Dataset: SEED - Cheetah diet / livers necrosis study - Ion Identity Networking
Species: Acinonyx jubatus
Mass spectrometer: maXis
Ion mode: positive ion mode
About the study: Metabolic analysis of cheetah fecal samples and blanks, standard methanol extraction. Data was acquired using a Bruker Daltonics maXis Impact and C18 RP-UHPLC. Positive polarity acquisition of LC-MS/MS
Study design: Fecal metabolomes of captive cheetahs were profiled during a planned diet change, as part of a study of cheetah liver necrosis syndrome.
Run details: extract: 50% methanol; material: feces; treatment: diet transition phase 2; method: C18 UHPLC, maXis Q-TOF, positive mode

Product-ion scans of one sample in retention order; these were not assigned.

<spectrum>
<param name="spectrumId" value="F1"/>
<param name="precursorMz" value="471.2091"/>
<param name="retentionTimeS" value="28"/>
<mass_to_charge>86.0617 132.0648 165.1396 181.0953 195.0752 196.0799 223.0714 224.0751 294.1452 300.1989</mass_to_charge>
<intensity>0.07 0.23 0.08 0.07 0.47 0.15 1.00 0.16 0.06 0.06</intensity>
</spectrum>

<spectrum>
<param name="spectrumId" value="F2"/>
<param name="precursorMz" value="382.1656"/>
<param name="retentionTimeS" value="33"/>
<mass_to_charge>84.9617 138.0228 156.0331 174.0442 184.0289 185.0329 202.0385 203.0440 220.0495 283.0970</mass_to_charge>
<intensity>0.06 0.07 0.10 0.09 0.87 0.05 1.00 0.09 0.42 0.16</intensity>
</spectrum>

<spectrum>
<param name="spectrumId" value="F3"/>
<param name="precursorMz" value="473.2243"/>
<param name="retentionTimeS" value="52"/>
<mass_to_charge>116.0699 161.0699 195.0763 196.0761 213.0868 214.0896 223.0716 224.0749 294.1467 322.1385</mass_to_charge>
<intensity>0.11 0.04 0.59 0.04 0.04 0.03 1.00 0.10 0.09 0.08</intensity>
</spectrum>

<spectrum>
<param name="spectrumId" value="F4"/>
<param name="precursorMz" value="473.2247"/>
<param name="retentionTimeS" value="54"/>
<mass_to_charge>116.0709 157.0955 179.0835 195.0769 196.0775 223.0711 224.0750 232.1487 294.1420 322.1404</mass_to_charge>
<intensity>0.17 0.03 0.03 0.75 0.06 1.00 0.16 0.05 0.05 0.04</intensity>
</spectrum>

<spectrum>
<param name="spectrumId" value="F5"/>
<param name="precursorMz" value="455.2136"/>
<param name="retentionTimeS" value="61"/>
<mass_to_charge>132.0672 166.0497 167.0828 195.0770 196.0802 223.0711 224.0762 237.1218 294.1385</mass_to_charge>
<intensity>0.08 0.06 0.05 0.87 0.17 1.00 0.14 0.11 0.11</intensity>
</spectrum>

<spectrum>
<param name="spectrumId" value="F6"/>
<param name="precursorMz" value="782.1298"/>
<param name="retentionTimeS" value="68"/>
<mass_to_charge>144.0809 145.0834 161.1080 162.1098 622.0296</mass_to_charge>
<intensity>1.00 0.11 0.11 0.02 0.15</intensity>
</spectrum>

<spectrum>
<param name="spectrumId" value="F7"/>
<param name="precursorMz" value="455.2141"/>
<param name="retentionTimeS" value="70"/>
<mass_to_charge>116.0711 161.0717 166.0484 195.0771 196.0794 223.0714 224.0742 232.1446 294.1440 322.1370</mass_to_charge>
<intensity>0.09 0.03 0.05 0.66 0.09 1.00 0.13 0.03 0.11 0.07</intensity>
</spectrum>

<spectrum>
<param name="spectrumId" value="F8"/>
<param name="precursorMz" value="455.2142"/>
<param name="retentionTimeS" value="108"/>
<mass_to_charge>116.0714 166.0532 179.0847 184.0603 195.0759 196.0814 223.0712 224.0717 294.1419 322.1404</mass_to_charge>
<intensity>0.14 0.06 0.06 0.05 0.66 0.12 1.00 0.17 0.15 0.08</intensity>
</spectrum>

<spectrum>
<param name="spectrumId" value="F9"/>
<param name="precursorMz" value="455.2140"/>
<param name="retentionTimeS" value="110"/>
<mass_to_charge>116.0700 117.0749 166.0511 195.0770 196.0817 223.0705 224.0743 232.1444 294.1455 322.1407</mass_to_charge>
<intensity>0.18 0.06 0.07 0.78 0.10 1.00 0.19 0.05 0.13 0.11</intensity>
</spectrum>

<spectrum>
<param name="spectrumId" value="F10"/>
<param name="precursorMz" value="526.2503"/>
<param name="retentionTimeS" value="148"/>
<mass_to_charge>70.0667 116.0705 237.0875 266.1138 276.1006 294.1072 295.1105 365.1834 366.1812 393.1772</mass_to_charge>
<intensity>0.06 0.07 0.16 0.47 0.10 1.00 0.18 0.41 0.07 0.14</intensity>
</spectrum>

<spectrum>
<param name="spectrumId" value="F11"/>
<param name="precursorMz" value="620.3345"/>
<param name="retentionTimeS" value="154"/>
<mass_to_charge>331.9549 393.9706 413.9771 415.9719 455.9876 475.9961 477.9898 540.0060 541.0118 558.0187</mass_to_charge>
<intensity>0.11 0.23 0.15 0.14 0.17 0.19 0.40 1.00 0.10 0.31</intensity>
</spectrum>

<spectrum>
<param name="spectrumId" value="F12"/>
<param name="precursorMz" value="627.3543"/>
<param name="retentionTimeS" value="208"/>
<mass_to_charge>166.0631 209.1411 235.1190 423.1917 533.3099 542.0046 585.3769 624.0357 625.0410 627.3578</mass_to_charge>
<intensity>0.10 0.11 0.28 0.09 0.14 0.11 0.11 1.00 0.14 0.09</intensity>
</spectrum>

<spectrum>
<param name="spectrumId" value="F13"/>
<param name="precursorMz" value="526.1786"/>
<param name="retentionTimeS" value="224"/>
<mass_to_charge>369.1773 387.1864 405.1969 423.2029 485.1519 486.1581 503.1636 504.1653 505.1659 521.1749</mass_to_charge>
<intensity>0.06 0.10 0.07 0.06 0.52 0.15 1.00 0.29 0.12 0.05</intensity>
</spectrum>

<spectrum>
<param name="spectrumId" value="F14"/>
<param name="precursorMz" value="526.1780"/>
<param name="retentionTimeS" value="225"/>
<mass_to_charge>369.1883 387.1840 405.1953 423.2097 467.1321 485.1508 503.1624 504.1646 505.1612 521.1771</mass_to_charge>
<intensity>0.06 0.13 0.14 0.11 0.05 0.47 1.00 0.22 0.11 0.07</intensity>
</spectrum>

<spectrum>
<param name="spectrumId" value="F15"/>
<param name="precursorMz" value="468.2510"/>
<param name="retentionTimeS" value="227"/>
<mass_to_charge>159.1191 265.1100 285.1588 286.1658 343.1678 344.1743 345.1775 468.2574</mass_to_charge>
<intensity>0.06 0.06 0.34 0.05 0.14 1.00 0.40 0.08</intensity>
</spectrum>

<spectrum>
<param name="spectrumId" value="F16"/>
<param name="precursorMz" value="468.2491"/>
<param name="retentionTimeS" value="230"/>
<mass_to_charge>84.0826 120.0789 271.1418 283.1491 285.1601 343.1664 344.1738 345.1774 346.1838 468.2516</mass_to_charge>
<intensity>0.02 0.02 0.05 0.03 0.21 0.10 1.00 0.22 0.03 0.11</intensity>
</spectrum>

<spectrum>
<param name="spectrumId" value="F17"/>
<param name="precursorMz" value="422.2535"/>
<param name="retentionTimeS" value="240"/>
<mass_to_charge>145.1006 159.1127 165.0911 166.0951 243.1378 295.1451 296.1425 351.2332 369.2439 422.2535</mass_to_charge>
<intensity>0.04 0.03 1.00 0.13 0.05 0.18 0.04 0.04 0.04 0.19</intensity>
</spectrum>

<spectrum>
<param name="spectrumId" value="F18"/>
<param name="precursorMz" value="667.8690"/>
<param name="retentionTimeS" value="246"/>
<mass_to_charge>70.0661 169.1346 172.0722 183.1505 197.1282 211.1438 229.1547 230.1584 370.1362 622.0295</mass_to_charge>
<intensity>0.06 0.12 0.05 0.06 0.05 0.07 1.00 0.17 0.05 0.12</intensity>
</spectrum>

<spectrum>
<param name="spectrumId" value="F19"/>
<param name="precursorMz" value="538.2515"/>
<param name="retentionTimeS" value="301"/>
<mass_to_charge>502.2263 503.2441 520.2393 520.3373 521.2500 536.3014 536.3876 538.2515</mass_to_charge>
<intensity>0.10 0.04 0.17 0.04 0.11 0.04 0.04 1.00</intensity>
</spectrum>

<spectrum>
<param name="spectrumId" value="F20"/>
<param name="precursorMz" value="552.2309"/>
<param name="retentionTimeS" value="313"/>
<mass_to_charge>395.2259 413.2358 414.2410 431.2465 493.1930 494.1967 511.2024 512.2060 529.2137 547.2260</mass_to_charge>
<intensity>0.67 0.92 0.23 0.27 0.71 0.25 1.00 0.23 0.75 0.18</intensity>
</spectrum>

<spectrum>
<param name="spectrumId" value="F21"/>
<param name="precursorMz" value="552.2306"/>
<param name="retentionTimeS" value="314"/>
<mass_to_charge>395.2260 413.2380 414.2385 431.2457 493.1952 494.1949 511.2052 512.2066 529.2151 530.2185</mass_to_charge>
<intensity>0.66 1.00 0.26 0.40 0.85 0.24 0.91 0.32 0.88 0.25</intensity>
</spectrum>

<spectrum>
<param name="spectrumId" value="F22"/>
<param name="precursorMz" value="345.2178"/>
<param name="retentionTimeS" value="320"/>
<mass_to_charge>146.0597 147.0567 161.0724 162.0558 206.0676 219.0783 284.2000 285.1979 286.1993 345.2155</mass_to_charge>
<intensity>0.24 0.12 0.14 0.13 0.14 0.20 0.36 1.00 0.20 0.31</intensity>
</spectrum>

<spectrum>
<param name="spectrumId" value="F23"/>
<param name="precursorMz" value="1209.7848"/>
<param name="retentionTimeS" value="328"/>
<mass_to_charge>819.5088 820.5128 821.5182 822.5194 823.5063</mass_to_charge>
<intensity>1.00 0.53 0.17 0.04 0.02</intensity>
</spectrum>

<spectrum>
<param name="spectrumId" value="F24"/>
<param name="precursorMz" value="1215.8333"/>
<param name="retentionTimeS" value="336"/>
<mass_to_charge>805.5301 806.5342 820.5117 823.5402 824.5435 825.5467 826.5490 841.5518 842.5514 1215.8346</mass_to_charge>
<intensity>0.06 0.03 0.02 1.00 0.53 0.15 0.03 0.04 0.02 0.03</intensity>
</spectrum>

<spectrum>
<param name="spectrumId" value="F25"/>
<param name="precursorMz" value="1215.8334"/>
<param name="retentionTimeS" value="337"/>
<mass_to_charge>805.5317 819.5098 821.5243 822.5273 823.5406 824.5433 825.5473 826.5488 1215.8350</mass_to_charge>
<intensity>0.03 0.03 0.06 0.03 1.00 0.50 0.14 0.02 0.02</intensity>
</spectrum>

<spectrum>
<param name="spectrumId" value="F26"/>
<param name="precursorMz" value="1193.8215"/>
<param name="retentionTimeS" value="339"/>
<mass_to_charge>413.2669 414.2703 415.2731 431.2771 605.3970 605.8982 606.4005 803.5432 804.5464 805.5500</mass_to_charge>
<intensity>1.00 0.26 0.04 0.03 0.07 0.06 0.03 0.16 0.08 0.02</intensity>
</spectrum>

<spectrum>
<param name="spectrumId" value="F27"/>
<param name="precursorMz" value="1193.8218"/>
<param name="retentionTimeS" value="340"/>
<mass_to_charge>413.2670 414.2706 415.2737 431.2779 605.3975 605.8988 803.5437 804.5464</mass_to_charge>
<intensity>1.00 0.26 0.04 0.03 0.03 0.02 0.14 0.07</intensity>
</spectrum>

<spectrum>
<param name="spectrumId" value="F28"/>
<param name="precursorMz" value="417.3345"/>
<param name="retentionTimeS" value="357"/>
<mass_to_charge>135.1171 147.1168 161.1341 201.1647 215.1813 221.1529 275.2022 357.2798 358.2823 415.2821</mass_to_charge>
<intensity>0.05 0.05 0.05 0.05 0.07 0.06 0.06 0.31 0.07 1.00</intensity>
</spectrum>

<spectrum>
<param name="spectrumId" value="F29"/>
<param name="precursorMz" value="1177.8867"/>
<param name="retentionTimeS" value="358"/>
<mass_to_charge>339.2690 357.2796 358.2827 359.2858 375.2898 376.2933 767.5833 785.5933 786.5967 787.5994</mass_to_charge>
<intensity>0.07 1.00 0.29 0.04 0.21 0.06 0.03 0.18 0.10 0.03</intensity>
</spectrum>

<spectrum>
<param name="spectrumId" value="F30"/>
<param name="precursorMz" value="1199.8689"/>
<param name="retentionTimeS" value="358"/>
<mass_to_charge>415.2828 416.2860 417.2893 433.2932 434.2963 807.5751 808.5785 809.5828</mass_to_charge>
<intensity>1.00 0.26 0.04 0.14 0.03 0.18 0.10 0.03</intensity>
</spectrum>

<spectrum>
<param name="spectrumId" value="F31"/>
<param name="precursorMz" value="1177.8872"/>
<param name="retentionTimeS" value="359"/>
<mass_to_charge>339.2689 357.2797 358.2829 359.2859 375.2898 376.2933 393.3006 767.5828 785.5931 786.5964</mass_to_charge>
<intensity>0.07 1.00 0.30 0.04 0.21 0.05 0.02 0.03 0.16 0.09</intensity>
</spectrum>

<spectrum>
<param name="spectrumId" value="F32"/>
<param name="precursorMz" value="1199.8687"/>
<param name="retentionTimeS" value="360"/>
<mass_to_charge>413.2670 414.2703 415.2827 416.2863 417.2897 433.2932 434.2967 807.5755 808.5789 809.5815</mass_to_charge>
<intensity>0.15 0.04 1.00 0.26 0.04 0.13 0.03 0.19 0.10 0.03</intensity>
</spectrum>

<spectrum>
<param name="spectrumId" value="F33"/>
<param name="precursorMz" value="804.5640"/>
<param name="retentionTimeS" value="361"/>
<mass_to_charge>355.2637 357.2793 358.2835 373.2753 410.2583 413.2668 414.2701 415.2818 416.2846 433.2933</mass_to_charge>
<intensity>0.04 0.15 0.04 0.03 0.03 1.00 0.26 0.39 0.07 0.06</intensity>
</spectrum>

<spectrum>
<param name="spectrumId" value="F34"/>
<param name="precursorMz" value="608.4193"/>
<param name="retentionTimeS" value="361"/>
<mass_to_charge>355.2652 357.2794 358.2829 401.2535 410.2576 410.7600 429.2330 447.2417 448.2441 449.2560</mass_to_charge>
<intensity>0.27 1.00 0.29 0.17 0.41 0.23 0.48 0.71 0.20 0.18</intensity>
</spectrum>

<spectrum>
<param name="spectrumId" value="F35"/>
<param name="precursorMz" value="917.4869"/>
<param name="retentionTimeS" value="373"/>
<mass_to_charge>169.0522 917.4924</mass_to_charge>
<intensity>0.06 1.00</intensity>
</spectrum>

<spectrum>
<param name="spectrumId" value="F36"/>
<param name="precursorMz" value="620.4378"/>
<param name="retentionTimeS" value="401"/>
<mass_to_charge>331.9540 393.9707 413.9766 415.9731 455.9865 475.9950 477.9904 540.0065 541.0087 558.0170</mass_to_charge>
<intensity>0.12 0.21 0.19 0.15 0.21 0.24 0.35 1.00 0.10 0.35</intensity>
</spectrum>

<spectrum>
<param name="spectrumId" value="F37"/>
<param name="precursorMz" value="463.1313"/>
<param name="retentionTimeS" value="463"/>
<mass_to_charge>207.0345 223.0636 224.0648 225.0438 226.0432 281.0500 285.0102 299.0625 300.0611 301.0647</mass_to_charge>
<intensity>0.22 0.88 0.13 1.00 0.19 0.45 0.19 0.73 0.37 0.14</intensity>
</spectrum>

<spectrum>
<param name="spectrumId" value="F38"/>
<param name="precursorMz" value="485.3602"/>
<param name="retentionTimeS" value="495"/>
<mass_to_charge>485.1077 485.3612</mass_to_charge>
<intensity>0.04 1.00</intensity>
</spectrum>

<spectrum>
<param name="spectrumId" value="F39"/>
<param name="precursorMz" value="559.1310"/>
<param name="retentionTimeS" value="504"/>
<mass_to_charge>223.0630 225.0478 225.0607 227.0433 287.0066 299.0627 301.0593 357.0662 358.0672 559.1304</mass_to_charge>
<intensity>0.06 0.05 0.05 0.04 0.06 0.04 0.05 0.13 0.05 1.00</intensity>
</spectrum>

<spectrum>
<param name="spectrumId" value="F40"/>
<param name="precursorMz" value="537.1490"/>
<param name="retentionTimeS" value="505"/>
<mass_to_charge>223.0642 225.0435 266.9983 281.0533 285.0086 299.0615 300.0635 355.0708 356.0703 357.0646</mass_to_charge>
<intensity>0.43 0.34 0.31 0.23 0.68 0.38 0.16 1.00 0.43 0.21</intensity>
</spectrum>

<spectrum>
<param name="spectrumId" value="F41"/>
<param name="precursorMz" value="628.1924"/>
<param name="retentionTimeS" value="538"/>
<mass_to_charge>223.0638 225.0428 281.0510 285.0094 299.0627 355.0696 356.0710 357.0660 359.0292 371.1004</mass_to_charge>
<intensity>0.47 0.18 0.14 0.29 0.32 1.00 0.37 0.16 0.18 0.19</intensity>
</spectrum>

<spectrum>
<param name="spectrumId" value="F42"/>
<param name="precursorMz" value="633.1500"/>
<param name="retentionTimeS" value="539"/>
<mass_to_charge>223.0621 225.0607 285.0120 287.0090 301.0591 355.0712 356.0702 357.0692 358.0649 633.1492</mass_to_charge>
<intensity>0.06 0.05 0.04 0.05 0.05 0.09 0.08 0.16 0.04 1.00</intensity>
</spectrum>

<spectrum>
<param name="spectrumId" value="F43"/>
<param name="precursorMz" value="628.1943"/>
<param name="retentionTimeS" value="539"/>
<mass_to_charge>223.0637 225.0453 266.9982 285.0099 299.0618 355.0698 356.0708 357.0665 359.0274 371.1015</mass_to_charge>
<intensity>0.52 0.20 0.16 0.30 0.36 1.00 0.36 0.24 0.18 0.22</intensity>
</spectrum>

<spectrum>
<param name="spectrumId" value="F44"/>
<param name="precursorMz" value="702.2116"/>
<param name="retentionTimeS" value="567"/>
<mass_to_charge>223.0631 281.0512 285.0098 299.0609 355.0702 356.0713 357.0674 359.0285 371.1004 429.0857</mass_to_charge>
<intensity>0.48 0.23 0.22 0.37 1.00 0.34 0.22 0.39 0.35 0.18</intensity>
</spectrum>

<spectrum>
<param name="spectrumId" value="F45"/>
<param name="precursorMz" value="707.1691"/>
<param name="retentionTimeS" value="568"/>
<mass_to_charge>223.0631 299.0624 301.0587 355.0698 356.0699 357.0668 361.0309 373.1001 431.0846 707.1688</mass_to_charge>
<intensity>0.04 0.04 0.04 0.07 0.06 0.09 0.04 0.03 0.03 1.00</intensity>
</spectrum>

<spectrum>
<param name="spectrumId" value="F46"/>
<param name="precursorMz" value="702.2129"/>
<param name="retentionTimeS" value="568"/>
<mass_to_charge>223.0636 281.0524 285.0101 299.0628 355.0698 356.0702 357.0673 359.0273 371.1015 429.0896</mass_to_charge>
<intensity>0.34 0.17 0.22 0.44 1.00 0.33 0.19 0.36 0.29 0.21</intensity>
</spectrum>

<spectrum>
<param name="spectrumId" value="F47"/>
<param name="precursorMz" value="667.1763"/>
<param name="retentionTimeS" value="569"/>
<mass_to_charge>149.0450 225.0424 239.0943 311.2956 341.0190 355.0686 359.0282 360.0290 361.0253 429.0873</mass_to_charge>
<intensity>0.25 0.28 0.37 0.28 0.55 0.27 1.00 0.28 0.32 0.22</intensity>
</spectrum>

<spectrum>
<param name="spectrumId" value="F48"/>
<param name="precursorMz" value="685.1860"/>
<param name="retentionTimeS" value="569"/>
<mass_to_charge>149.0449 223.0643 285.0096 299.0610 341.0187 355.0700 356.0696 359.0289 371.1037 429.0894</mass_to_charge>
<intensity>0.22 0.49 0.27 0.29 0.36 1.00 0.35 0.57 0.25 0.30</intensity>
</spectrum>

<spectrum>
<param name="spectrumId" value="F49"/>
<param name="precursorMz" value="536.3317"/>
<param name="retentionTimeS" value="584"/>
<mass_to_charge>253.0417 282.2805 283.2848 299.3076 309.1048 310.1089 365.1674 366.1714 421.2263 499.2725</mass_to_charge>
<intensity>0.48 0.87 0.22 0.31 0.90 0.14 1.00 0.31 0.18 0.34</intensity>
</spectrum>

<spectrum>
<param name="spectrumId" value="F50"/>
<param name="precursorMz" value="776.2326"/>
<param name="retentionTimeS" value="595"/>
<mass_to_charge>223.0642 281.0522 299.0621 341.0150 355.0696 356.0688 357.0682 359.0274 371.0999 429.0889</mass_to_charge>
<intensity>0.28 0.18 0.38 0.16 1.00 0.35 0.16 0.35 0.35 0.22</intensity>
</spectrum>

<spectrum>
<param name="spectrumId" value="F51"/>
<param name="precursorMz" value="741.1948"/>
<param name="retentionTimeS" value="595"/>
<mass_to_charge>149.0451 167.0557 225.0428 239.0952 281.0519 299.0621 341.0187 355.0683 359.0282 415.0378</mass_to_charge>
<intensity>0.31 0.25 0.23 0.26 0.46 1.00 0.28 0.22 0.33 0.26</intensity>
</spectrum>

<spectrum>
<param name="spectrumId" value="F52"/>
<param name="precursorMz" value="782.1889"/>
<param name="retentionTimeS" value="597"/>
<mass_to_charge>299.0652 301.0619 355.0692 356.0719 357.0681 358.0666 359.0278 372.1038 373.0952 782.1884</mass_to_charge>
<intensity>0.05 0.03 0.09 0.09 0.10 0.07 0.04 0.03 0.04 1.00</intensity>
</spectrum>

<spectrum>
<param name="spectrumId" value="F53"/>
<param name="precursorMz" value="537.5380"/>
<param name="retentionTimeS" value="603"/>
<mass_to_charge>281.2986 282.2794 283.2820 299.0663 299.3037 318.7924 355.0745 363.7890 408.7860 426.7970</mass_to_charge>
<intensity>0.23 1.00 0.18 0.12 0.11 0.16 0.14 0.10 0.13 0.12</intensity>
</spectrum>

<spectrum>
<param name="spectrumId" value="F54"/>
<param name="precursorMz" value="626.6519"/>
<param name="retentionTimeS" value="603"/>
<mass_to_charge>190.9030 355.0678 477.9975 478.9850 541.0119 542.0118 559.0228 623.0324 624.0329 625.0402</mass_to_charge>
<intensity>0.08 0.06 0.05 0.06 0.21 0.04 0.06 1.00 0.78 0.11</intensity>
</spectrum>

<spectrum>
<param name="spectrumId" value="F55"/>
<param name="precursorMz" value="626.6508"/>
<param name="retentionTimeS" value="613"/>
<mass_to_charge>331.9535 332.9539 355.0669 477.9889 541.0068 542.0115 559.0182 623.0319 624.0346 625.0363</mass_to_charge>
<intensity>0.08 0.06 0.07 0.06 0.14 0.08 0.07 1.00 0.84 0.10</intensity>
</spectrum>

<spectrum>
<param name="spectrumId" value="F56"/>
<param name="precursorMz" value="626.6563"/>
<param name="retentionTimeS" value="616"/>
<mass_to_charge>190.9000 355.0720 477.9913 478.9896 541.0076 542.0099 622.0268 623.0328 624.0366 625.0284</mass_to_charge>
<intensity>0.09 0.11 0.08 0.08 0.20 0.09 0.07 1.00 0.63 0.10</intensity>
</spectrum>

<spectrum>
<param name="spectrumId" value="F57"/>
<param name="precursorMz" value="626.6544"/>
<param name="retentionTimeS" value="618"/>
<mass_to_charge>190.9021 355.0692 540.0078 541.0059 542.0104 559.0266 622.0323 623.0330 624.0352 625.0333</mass_to_charge>
<intensity>0.05 0.10 0.06 0.11 0.08 0.06 0.05 1.00 0.61 0.12</intensity>
</spectrum>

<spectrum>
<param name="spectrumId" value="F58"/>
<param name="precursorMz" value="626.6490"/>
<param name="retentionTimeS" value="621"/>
<mass_to_charge>190.9023 355.0696 456.9874 477.9850 478.9929 541.0049 560.0270 623.0322 624.0339 625.0316</mass_to_charge>
<intensity>0.07 0.07 0.05 0.04 0.04 0.14 0.05 1.00 0.69 0.06</intensity>
</spectrum>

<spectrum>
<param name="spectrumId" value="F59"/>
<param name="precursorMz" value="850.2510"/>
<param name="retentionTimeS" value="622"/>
<mass_to_charge>223.0641 281.0503 299.0617 355.0697 356.0699 357.0694 359.0293 371.1010 372.1025 429.0883</mass_to_charge>
<intensity>0.21 0.15 0.30 1.00 0.33 0.21 0.31 0.35 0.14 0.20</intensity>
</spectrum>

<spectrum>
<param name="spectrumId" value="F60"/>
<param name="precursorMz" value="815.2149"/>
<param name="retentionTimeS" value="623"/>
<mass_to_charge>149.0444 221.0837 239.0957 281.0513 285.0112 299.0610 355.0694 356.0709 357.0670 359.0298</mass_to_charge>
<intensity>0.23 0.32 0.37 0.25 0.18 0.64 1.00 0.27 0.21 0.24</intensity>
</spectrum>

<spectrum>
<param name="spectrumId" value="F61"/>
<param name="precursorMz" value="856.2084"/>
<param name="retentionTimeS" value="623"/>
<mass_to_charge>223.0653 299.0656 355.0688 356.0696 357.0689 358.0673 361.0243 373.0977 431.0878 856.2090</mass_to_charge>
<intensity>0.19 0.22 0.57 0.54 0.55 0.34 0.19 0.25 0.19 1.00</intensity>
</spectrum>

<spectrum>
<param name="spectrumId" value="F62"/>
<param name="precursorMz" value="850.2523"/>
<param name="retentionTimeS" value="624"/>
<mass_to_charge>223.0632 281.0512 285.0087 299.0622 355.0705 356.0711 357.0673 359.0288 371.1005 429.0881</mass_to_charge>
<intensity>0.25 0.15 0.16 0.29 1.00 0.38 0.14 0.28 0.39 0.27</intensity>
</spectrum>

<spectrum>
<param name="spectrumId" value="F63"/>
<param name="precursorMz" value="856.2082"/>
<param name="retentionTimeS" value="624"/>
<mass_to_charge>299.0619 355.0704 356.0699 357.0683 358.0665 359.0334 361.0273 372.1021 373.1013 856.2052</mass_to_charge>
<intensity>0.26 0.35 0.32 0.44 0.18 0.16 0.14 0.18 0.16 1.00</intensity>
</spectrum>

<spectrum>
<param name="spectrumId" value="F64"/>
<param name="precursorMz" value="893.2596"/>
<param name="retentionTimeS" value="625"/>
<mass_to_charge>223.0638 239.0949 281.0527 299.0603 355.0707 356.0713 357.0696 359.0282 371.1012 429.0884</mass_to_charge>
<intensity>0.17 0.20 0.13 0.18 1.00 0.29 0.25 0.26 0.20 0.21</intensity>
</spectrum>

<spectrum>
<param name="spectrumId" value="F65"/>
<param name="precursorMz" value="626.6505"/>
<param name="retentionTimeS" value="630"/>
<mass_to_charge>355.0716 394.9751 478.9958 540.0065 541.0065 542.0135 559.0222 623.0308 624.0347 625.0374</mass_to_charge>
<intensity>0.11 0.08 0.07 0.11 0.18 0.09 0.08 1.00 0.68 0.09</intensity>
</spectrum>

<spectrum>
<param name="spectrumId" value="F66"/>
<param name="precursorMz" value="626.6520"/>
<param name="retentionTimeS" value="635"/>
<mass_to_charge>355.0708 393.9694 478.9919 541.0077 542.0074 559.0184 560.0195 623.0341 624.0328 625.0364</mass_to_charge>
<intensity>0.04 0.05 0.06 0.11 0.05 0.05 0.04 1.00 0.72 0.11</intensity>
</spectrum>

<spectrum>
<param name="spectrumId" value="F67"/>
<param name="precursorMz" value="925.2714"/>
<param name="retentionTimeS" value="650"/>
<mass_to_charge>223.0638 299.0622 355.0705 356.0709 357.0670 359.0291 371.1010 372.1022 429.0897 430.0906</mass_to_charge>
<intensity>0.19 0.25 1.00 0.31 0.19 0.24 0.45 0.16 0.37 0.15</intensity>
</spectrum>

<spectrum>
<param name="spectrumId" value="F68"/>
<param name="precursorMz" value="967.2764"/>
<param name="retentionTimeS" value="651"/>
<mass_to_charge>239.0954 299.0615 355.0703 356.0722 357.0681 359.0288 371.1006 429.0891 430.0897 445.1199</mass_to_charge>
<intensity>0.14 0.25 1.00 0.34 0.19 0.34 0.34 0.51 0.20 0.14</intensity>
</spectrum>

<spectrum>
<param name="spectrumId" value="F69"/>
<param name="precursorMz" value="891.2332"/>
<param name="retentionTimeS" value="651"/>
<mass_to_charge>221.0851 225.0453 239.0952 285.0098 299.0613 341.0191 355.0706 356.0737 359.0288 429.0895</mass_to_charge>
<intensity>0.36 0.41 0.44 0.28 0.60 0.35 1.00 0.30 0.58 0.48</intensity>
</spectrum>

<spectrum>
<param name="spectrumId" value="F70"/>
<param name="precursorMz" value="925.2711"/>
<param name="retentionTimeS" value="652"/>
<mass_to_charge>223.0634 281.0520 299.0618 341.0178 355.0703 356.0708 357.0706 359.0284 371.1015 429.0882</mass_to_charge>
<intensity>0.18 0.15 0.25 0.15 1.00 0.29 0.19 0.29 0.39 0.38</intensity>
</spectrum>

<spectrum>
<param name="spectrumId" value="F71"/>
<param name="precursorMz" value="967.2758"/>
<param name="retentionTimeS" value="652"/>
<mass_to_charge>299.0614 355.0699 356.0704 357.0684 359.0278 371.1027 372.1029 429.0886 430.0911 445.1237</mass_to_charge>
<intensity>0.38 1.00 0.47 0.24 0.44 0.37 0.19 0.49 0.28 0.21</intensity>
</spectrum>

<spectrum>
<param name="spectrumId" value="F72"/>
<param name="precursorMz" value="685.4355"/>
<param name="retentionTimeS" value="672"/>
<mass_to_charge>190.8994 685.4351</mass_to_charge>
<intensity>0.01 1.00</intensity>
</spectrum>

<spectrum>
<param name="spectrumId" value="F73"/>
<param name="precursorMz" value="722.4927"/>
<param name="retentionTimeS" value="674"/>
<mass_to_charge>495.2651 496.2709 551.3282 552.3320 607.3914 608.3954 663.4576 664.4530 685.4356 686.4396</mass_to_charge>
<intensity>0.24 0.07 0.25 0.12 0.21 0.12 0.13 0.07 1.00 0.32</intensity>
</spectrum>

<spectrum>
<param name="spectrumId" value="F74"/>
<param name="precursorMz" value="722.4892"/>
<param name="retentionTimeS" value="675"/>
<mass_to_charge>495.2686 496.2669 551.3290 552.3281 607.3882 608.3914 663.4529 664.4598 685.4357 686.4405</mass_to_charge>
<intensity>0.29 0.09 0.32 0.09 0.25 0.13 0.16 0.10 1.00 0.36</intensity>
</spectrum>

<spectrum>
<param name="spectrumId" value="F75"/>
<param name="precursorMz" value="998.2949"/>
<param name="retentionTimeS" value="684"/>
<mass_to_charge>299.0614 355.0703 356.0693 357.0712 359.0275 371.1029 372.1042 429.0888 430.0881 445.1172</mass_to_charge>
<intensity>0.26 1.00 0.33 0.22 0.32 0.63 0.24 0.41 0.17 0.19</intensity>
</spectrum>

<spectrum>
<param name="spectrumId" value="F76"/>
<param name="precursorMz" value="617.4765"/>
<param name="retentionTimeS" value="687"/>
<mass_to_charge>393.9732 413.9744 455.9894 475.9928 477.9879 540.0079 558.0157 559.5176 560.5225 561.5248</mass_to_charge>
<intensity>0.06 0.10 0.07 0.07 0.13 0.35 0.15 1.00 0.36 0.06</intensity>
</spectrum>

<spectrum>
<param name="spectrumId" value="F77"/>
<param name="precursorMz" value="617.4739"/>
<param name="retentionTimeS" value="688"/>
<mass_to_charge>393.9701 413.9778 455.9904 457.9882 477.9892 540.0074 558.0202 559.5187 560.5225 561.5227</mass_to_charge>
<intensity>0.09 0.09 0.11 0.06 0.19 0.46 0.10 1.00 0.37 0.08</intensity>
</spectrum>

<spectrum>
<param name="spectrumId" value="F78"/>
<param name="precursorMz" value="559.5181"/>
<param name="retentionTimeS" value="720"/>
<mass_to_charge>225.0707 559.5151</mass_to_charge>
<intensity>0.04 1.00</intensity>
</spectrum>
